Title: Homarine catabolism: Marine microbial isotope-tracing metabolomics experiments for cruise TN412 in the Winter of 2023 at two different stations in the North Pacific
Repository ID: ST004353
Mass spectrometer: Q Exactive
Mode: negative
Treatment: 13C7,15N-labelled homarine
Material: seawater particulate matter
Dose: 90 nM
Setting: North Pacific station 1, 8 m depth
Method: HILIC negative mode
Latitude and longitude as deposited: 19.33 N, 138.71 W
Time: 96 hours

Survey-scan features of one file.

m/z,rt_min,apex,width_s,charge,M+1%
362.891,24.70,8.3e5,22,-,-
431.868,24.70,7.8e5,9,-,-
296.919,24.70,7.5e5,27,-,-
205.965,24.70,6.2e5,16,-,-
772.245,24.70,6.2e5,23,-,-
738.113,24.70,5.6e5,8,-,-
652.817,24.70,5.6e5,21,-,-
473.860,24.70,4.9e5,15,-,-
468.856,24.70,4.7e5,25,-,-
613.298,24.71,2.2e6,22,2,88
560.316,24.71,1.4e6,23,2,83
877.707,24.71,1.2e6,14,-,-
674.799,24.71,1.1e6,7,-,-
548.817,24.71,1.1e6,33,-,-
749.762,24.71,1.1e6,9,-,-
860.047,24.71,7.0e5,22,-,-
655.289,24.71,6.9e5,20,2,50
246.942,24.71,6.5e5,28,-,-
402.885,24.71,5.6e5,10,-,-
705.798,24.71,5.3e5,22,-,-
746.754,24.71,5.2e5,9,-,-
873.378,24.71,5.0e5,23,-,-
161.975,24.71,4.6e5,17,-,-
76.987,24.73,1.4e6,4,-,-
580.312,24.73,1.1e6,22,2,76
704.108,24.74,6.4e5,8,-,-
719.096,24.74,6.0e5,13,-,-
165.973,24.74,5.4e5,14,-,-
792.243,24.74,5.2e5,7,-,-
686.277,24.76,1.1e6,22,-,-
666.782,24.76,9.0e5,18,-,-
164.964,24.76,7.6e5,34,-,-
772.747,24.76,5.8e5,18,-,-
826.730,24.76,5.1e5,18,-,-
122.967,24.77,2.2e7,42,1,2
166.957,24.77,9.6e6,41,1,3
739.260,24.77,9.5e5,24,-,-
389.870,24.80,1.2e6,10,1,26
442.852,24.80,7.8e5,11,2,47
84.990,24.80,6.5e5,34,-,-
621.794,24.80,5.5e5,14,1,56
83.024,24.83,4.9e6,24,-,-
76.987,24.83,3.8e6,4,-,-
73.016,24.83,2.2e6,4,-,-
122.035,24.83,1.7e6,13,-,-
91.029,24.83,1.6e6,11,-,-
111.019,24.83,8.7e5,16,-,-
134.035,24.83,8.7e5,30,-,-
93.008,24.83,6.9e5,10,-,-
119.024,24.83,6.3e5,13,-,-
62.996,24.88,4.0e6,32,-,-
61.001,24.89,5.3e5,8,-,-
180.957,24.91,1.6e6,13,-,-
99.019,24.91,7.7e5,19,-,-
312.902,24.91,6.3e5,14,-,-
74.993,24.96,1.3e6,9,-,-
140.965,24.96,9.2e5,9,-,-
